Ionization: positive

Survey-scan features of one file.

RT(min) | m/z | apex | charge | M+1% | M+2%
16.30 | 1227.553 | 9.5e1 | 1 | 107 | -
16.30 | 613.459 | 9.2e1 | - | - | -
16.30 | 751.170 | 8.2e1 | 1 | 43 | -
16.30 | 721.275 | 7.8e1 | - | - | -
16.30 | 650.305 | 7.6e1 | - | - | -
16.30 | 1263.572 | 7.0e1 | 1 | 56 | 42
16.30 | 727.286 | 5.4e1 | - | - | -
16.30 | 1211.555 | 4.6e1 | - | - | -
16.31 | 698.318 | 1.5e2 | - | - | -
16.31 | 710.291 | 1.4e2 | - | - | -
16.31 | 1211.573 | 4.9e1 | - | - | -
16.31 | 724.290 | 4.8e1 | - | - | -
16.31 | 733.276 | 4.7e1 | - | - | -
16.31 | 1243.543 | 4.6e1 | 1 | 116 | -
16.31 | 746.288 | 4.0e1 | - | - | -
16.32 | 1261.554 | 1.4e2 | 1 | 69 | -
16.32 | 702.283 | 1.3e2 | - | - | -
16.32 | 611.371 | 1.3e2 | - | - | -
16.32 | 728.290 | 1.1e2 | - | - | -
16.32 | 686.284 | 1.1e2 | - | - | -
16.32 | 659.281 | 9.9e1 | - | - | -
16.32 | 1247.567 | 9.8e1 | 1 | 47 | -
16.32 | 613.949 | 6.6e1 | 2 | 106 | -
16.32 | 723.286 | 6.2e1 | - | - | -
16.32 | 718.277 | 6.1e1 | - | - | -
16.32 | 730.293 | 5.8e1 | - | - | -
16.32 | 739.281 | 4.9e1 | - | - | -
16.33 | 699.292 | 1.4e2 | - | - | -
16.33 | 647.307 | 1.3e2 | - | - | -
16.33 | 741.278 | 1.1e2 | 1 | 55 | 32
16.33 | 744.286 | 7.8e1 | - | - | -
16.33 | 670.270 | 7.5e1 | - | - | -
16.33 | 726.293 | 6.0e1 | - | - | -
16.33 | 708.296 | 4.6e1 | - | - | -
16.33 | 1321.490 | 4.5e1 | - | - | -
16.34 | 669.278 | 1.3e2 | 1 | 64 | -
16.34 | 719.288 | 5.7e1 | - | - | -
16.34 | 715.189 | 5.4e1 | - | - | -
16.34 | 319.639 | 4.3e1 | - | - | -
16.35 | 704.282 | 5.9e1 | - | - | -
16.35 | 626.282 | 7.4e1 | - | - | -
16.35 | 557.414 | 5.8e1 | - | - | -
16.35 | 581.234 | 5.4e1 | - | - | -
16.35 | 607.670 | 4.1e1 | - | - | -
16.36 | 876.662 | 4.7e1 | - | - | -
16.37 | 1017.452 | 6.1e1 | - | - | -
16.38 | 335.256 | 1.6e2 | 1 | 29 | -
16.38 | 307.224 | 1.4e2 | - | - | -
16.38 | 832.637 | 6.4e1 | 1 | 42 | -
16.38 | 650.279 | 4.3e1 | - | - | -
16.39 | 716.562 | 1.0e2 | 1 | 50 | -
16.39 | 954.615 | 6.9e1 | 1 | 60 | 25
16.39 | 1015.450 | 6.2e1 | - | - | -
16.39 | 729.488 | 5.7e1 | - | - | -
16.39 | 934.540 | 5.3e1 | - | - | -
16.39 | 952.592 | 4.8e1 | 1 | 63 | -
16.39 | 747.503 | 4.4e1 | - | - | -
16.40 | 501.356 | 1.1e2 | 1 | 35 | 18
16.40 | 788.607 | 9.0e1 | 1 | 46 | -
16.40 | 629.272 | 8.9e1 | - | - | -
16.41 | 900.537 | 1.2e2 | 1 | 50 | -
16.41 | 860.494 | 1.0e2 | - | - | -
16.41 | 541.387 | 1.0e2 | 1 | 51 | -
16.41 | 781.547 | 8.1e1 | - | - | -
16.41 | 826.570 | 8.0e1 | 1 | 42 | -
16.41 | 820.465 | 7.5e1 | - | - | -
16.41 | 905.483 | 7.2e1 | 1 | 55 | -
16.41 | 854.472 | 4.9e1 | - | - | -
16.41 | 554.512 | 6.5e1 | - | - | -
16.41 | 825.428 | 5.6e1 | - | - | -
16.43 | 928.579 | 1.1e2 | - | - | -
16.43 | 821.471 | 4.3e1 | - | - | -
16.44 | 969.577 | 5.8e1 | 1 | 72 | -
16.44 | 965.628 | 5.4e1 | 1 | 38 | -
16.44 | 745.578 | 4.5e1 | - | - | -
16.44 | 507.402 | 4.1e1 | - | - | -
16.45 | 744.585 | 9.0e1 | - | - | -
16.45 | 749.521 | 5.6e1 | - | - | -
16.46 | 630.271 | 4.0e1 | - | - | -
16.47 | 656.282 | 1.1e2 | - | - | -
16.47 | 700.553 | 1.0e2 | 1 | 43 | -
16.48 | 589.478 | 5.0e1 | - | - | -
16.50 | 656.529 | 8.7e1 | 1 | 42 | -
16.53 | 638.288 | 5.8e1 | - | - | -
16.53 | 391.283 | 4.7e1 | - | - | -
16.54 | 613.484 | 8.5e1 | 1 | 45 | -
16.54 | 612.502 | 8.4e1 | - | - | -
16.56 | 108.906 | 8.9e1 | - | - | -
16.56 | 435.144 | 5.1e1 | 1 | 24 | -
16.57 | 637.290 | 8.4e1 | - | - | -
16.57 | 762.509 | 7.2e1 | - | - | -
16.57 | 437.142 | 5.7e1 | - | - | -
16.57 | 102.075 | 7.7e1 | - | - | -
16.57 | 583.434 | 7.1e1 | - | - | -
16.57 | 568.473 | 6.7e1 | 1 | 47 | -
16.57 | 144.982 | 5.5e1 | - | - | -
16.57 | 190.957 | 3.8e1 | - | - | -
16.58 | 524.443 | 5.0e1 | - | - | -
16.58 | 654.285 | 4.8e1 | - | - | -
16.59 | 529.398 | 4.6e1 | 1 | 33 | -
